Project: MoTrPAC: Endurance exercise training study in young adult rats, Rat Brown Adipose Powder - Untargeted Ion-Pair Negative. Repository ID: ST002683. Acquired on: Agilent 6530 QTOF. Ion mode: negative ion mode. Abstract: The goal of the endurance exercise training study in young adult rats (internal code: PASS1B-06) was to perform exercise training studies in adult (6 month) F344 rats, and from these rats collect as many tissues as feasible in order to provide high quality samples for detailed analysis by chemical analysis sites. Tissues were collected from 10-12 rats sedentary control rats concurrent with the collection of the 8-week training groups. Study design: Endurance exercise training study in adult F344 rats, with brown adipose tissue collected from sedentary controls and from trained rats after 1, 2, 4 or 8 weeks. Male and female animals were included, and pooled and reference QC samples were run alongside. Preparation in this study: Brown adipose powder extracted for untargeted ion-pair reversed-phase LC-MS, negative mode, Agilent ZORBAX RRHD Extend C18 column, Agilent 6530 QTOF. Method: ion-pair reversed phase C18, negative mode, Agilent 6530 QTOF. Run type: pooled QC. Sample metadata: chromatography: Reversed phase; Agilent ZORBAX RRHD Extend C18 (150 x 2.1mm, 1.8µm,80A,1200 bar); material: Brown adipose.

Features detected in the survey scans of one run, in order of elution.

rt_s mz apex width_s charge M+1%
322 291.989 8.5e3 73 - -
322 445.992 2.5e3 5 - -
322 504.935 2.4e3 33 - -
322 779.121 2.2e3 6 - -
322 413.984 2.1e3 10 - -
322 472.978 1.7e3 11 - -
323 415.063 4.6e3 5 - -
323 432.984 3.9e3 6 - -
323 667.125 1.8e3 4 - -
323 463.015 1.7e3 11 - -
325 250.972 3.6e3 6 - -
325 293.018 3.4e3 8 - -
325 247.964 3.4e3 8 - -
325 375.020 2.9e3 9 - -
326 195.051 2.0e3 13 - -
326 329.967 1.8e3 7 - -
326 427.963 1.7e3 24 - -
327 241.012 2.4e3 5 - -
327 326.986 1.9e3 7 - -
327 283.929 1.8e3 10 - -
327 363.921 1.7e3 34 - -
328 293.047 4.1e3 6 - -
328 445.908 1.9e3 11 - -
330 423.927 2.0e3 14 - -
331 249.978 4.4e3 41 - -
331 544.146 3.9e3 7 1 45
331 546.159 2.3e3 6 - -
331 462.925 2.1e3 27 - -
332 842.250 2.3e3 11 - -
332 461.986 1.8e3 5 - -
333 371.008 4.1e3 6 - -
333 467.974 3.2e3 6 1 31
333 621.977 3.0e3 5 - -
333 422.931 3.0e3 42 - -
333 651.068 2.8e3 5 - -
333 403.981 2.6e3 5 - -
333 549.975 2.3e3 5 - -
333 668.989 2.3e3 6 - -
333 603.003 2.2e3 5 - -
333 470.981 2.2e3 5 - -
333 561.931 1.9e3 4 - -
333 405.975 1.8e3 5 - -
333 624.984 1.7e3 4 - -
334 355.041 8.0e3 7 1 11
334 599.995 7.5e3 5 1 27
334 388.979 6.0e3 5 1 19
334 445.991 5.9e3 5 - -
334 645.052 3.9e3 4 - -
334 385.971 3.8e3 5 - -
334 386.979 2.7e3 6 - -
334 865.092 2.4e3 4 - -
334 874.040 2.2e3 4 - -
334 263.993 1.7e3 31 - -
335 560.177 4.4e3 11 1 24
335 473.001 4.4e3 4 - -
335 558.162 3.5e3 7 - -
335 453.010 2.9e3 7 - -
335 362.293 2.5e3 6 - -
335 214.989 2.1e3 6 - -
335 442.073 1.9e3 5 - -
336 841.247 4.4e3 12 - -
336 232.975 3.6e3 14 - -
336 517.976 3.2e3 6 - -
336 576.173 3.1e3 8 1 45
336 433.178 2.4e3 7 - -
336 465.065 2.4e3 7 - -
336 502.974 1.8e3 5 - -
337 390.982 3.6e3 6 - -
337 146.046 2.4e3 10 - -
337 485.029 2.1e3 5 - -
337 469.035 1.9e3 8 - -
338 479.912 2.8e3 6 - -
338 506.928 2.1e3 5 - -
338 561.917 1.8e3 9 - -
339 303.952 5.4e3 9 1 25
339 342.924 3.3e3 5 - -
339 445.979 3.2e3 9 - -
339 288.950 2.6e3 13 - -
339 424.927 2.4e3 7 - -
339 499.954 2.3e3 9 - -
339 345.961 2.0e3 14 - -
339 202.928 1.9e3 12 - -
340 417.948 7.4e3 7 1 23
340 449.974 6.9e3 7 - -
340 595.938 6.2e3 7 1 40
340 399.940 3.6e3 9 - -
340 648.200 3.3e3 6 - -
340 317.968 3.2e3 12 - -
340 402.944 2.7e3 6 - -
340 175.024 2.6e3 7 - -
340 384.974 2.5e3 10 - -
340 330.999 2.2e3 13 - -
340 466.974 2.1e3 5 - -
340 191.019 2.1e3 6 - -
340 575.938 2.0e3 11 - -
340 251.017 1.9e3 9 - -
341 112.988 6.7e3 7 - -
341 363.973 5.2e3 10 1 25
341 369.008 3.8e3 6 - -
341 324.094 3.4e3 4 - -
341 117.929 3.0e3 7 - -
341 111.009 2.8e3 7 - -
341 413.002 2.6e3 10 - -
341 365.036 2.5e3 7 - -
341 521.962 2.5e3 9 - -
341 451.010 2.3e3 6 - -
341 444.994 1.8e3 6 - -
342 99.009 5.6e3 8 - -
342 689.019 3.2e3 5 1 68
342 145.014 3.1e3 7 - -
342 57.035 3.0e3 6 - -
342 525.044 3.0e3 5 1 41
342 437.047 2.9e3 5 - -
342 308.988 2.7e3 7 - -
342 509.031 2.5e3 5 - -
342 352.981 2.4e3 9 - -
342 516.004 2.0e3 4 - -
342 270.978 1.9e3 10 - -
342 424.078 1.9e3 5 - -
342 538.017 1.8e3 7 - -
342 578.026 1.8e3 5 - -
342 592.948 1.8e3 6 - -
342 381.028 1.7e3 4 - -
343 380.030 6.8e3 7 - -
343 141.017 5.8e3 10 - -
343 589.104 5.4e3 6 - -
343 399.028 4.8e3 7 1 29
343 521.046 4.7e3 7 1 33
343 593.031 4.6e3 6 - -
343 349.012 3.6e3 6 - -
343 575.020 3.4e3 6 - -
343 669.015 3.1e3 6 - -
343 312.095 2.9e3 7 - -
343 557.008 2.6e3 8 - -
343 597.032 2.5e3 8 - -
343 366.017 2.5e3 6 - -
343 397.032 2.5e3 7 - -
343 462.032 2.3e3 6 - -
343 591.102 2.3e3 5 - -
343 554.982 2.2e3 13 - -
343 668.101 2.1e3 4 - -
343 552.975 1.9e3 11 - -
343 481.030 1.7e3 8 - -
344 475.009 5.0e3 7 1 22
344 132.924 4.9e3 15 - -
344 302.066 4.9e3 6 - -
344 100.934 3.8e3 11 - -
344 481.952 3.5e3 6 - -
344 115.921 3.3e3 12 - -
344 464.032 2.5e3 7 - -
344 304.065 2.5e3 5 - -
344 509.965 2.5e3 14 - -
344 483.950 2.0e3 9 - -
344 636.986 1.8e3 7 - -
345 359.011 1.8e3 4 - -
346 130.944 6.6e3 20 - -
346 557.992 2.1e3 7 - -
347 251.974 2.6e3 9 - -
347 471.105 2.0e3 8 - -
347 416.981 1.9e3 4 - -
347 381.011 1.8e3 5 - -
347 491.966 1.7e3 7 - -
348 234.977 3.8e3 10 - -
348 455.994 1.7e3 14 - -
352 119.036 3.3e3 5 - -
352 391.969 2.1e3 6 - -
352 103.921 1.9e3 29 - -
353 102.976 4.7e3 11 - -
354 308.099 6.2e3 7 1 20
354 500.125 3.3e3 5 - -
354 591.178 2.5e3 4 - -
355 447.959 6.3e3 3 - -
355 344.969 6.1e3 3 - -
355 437.071 3.3e3 4 - -
355 483.980 3.1e3 4 - -
355 437.974 2.8e3 4 - -
355 419.964 2.6e3 4 - -
356 129.020 6.8e3 8 - -
356 787.838 6.5e3 3 - -
356 87.010 5.9e3 5 - -
356 343.020 5.4e3 5 - -
356 163.025 3.5e3 5 - -
356 401.058 3.3e3 6 - -
356 462.978 3.2e3 3 - -
356 406.076 3.1e3 4 - -
356 383.047 3.1e3 5 - -
356 185.013 2.6e3 5 - -
356 57.035 2.4e3 5 - -
356 378.109 2.2e3 5 - -
356 674.898 1.9e3 3 - -
357 316.035 7.4e3 5 - -
357 680.044 6.0e3 5 1 22
357 759.724 5.2e3 4 - -
357 790.653 4.9e3 4 - -
357 857.700 3.7e3 4 - -
357 396.001 3.6e3 6 - -
357 642.773 2.3e3 5 - -
357 288.997 2.0e3 4 - -
357 641.768 1.9e3 5 - -
357 296.007 1.8e3 6 - -
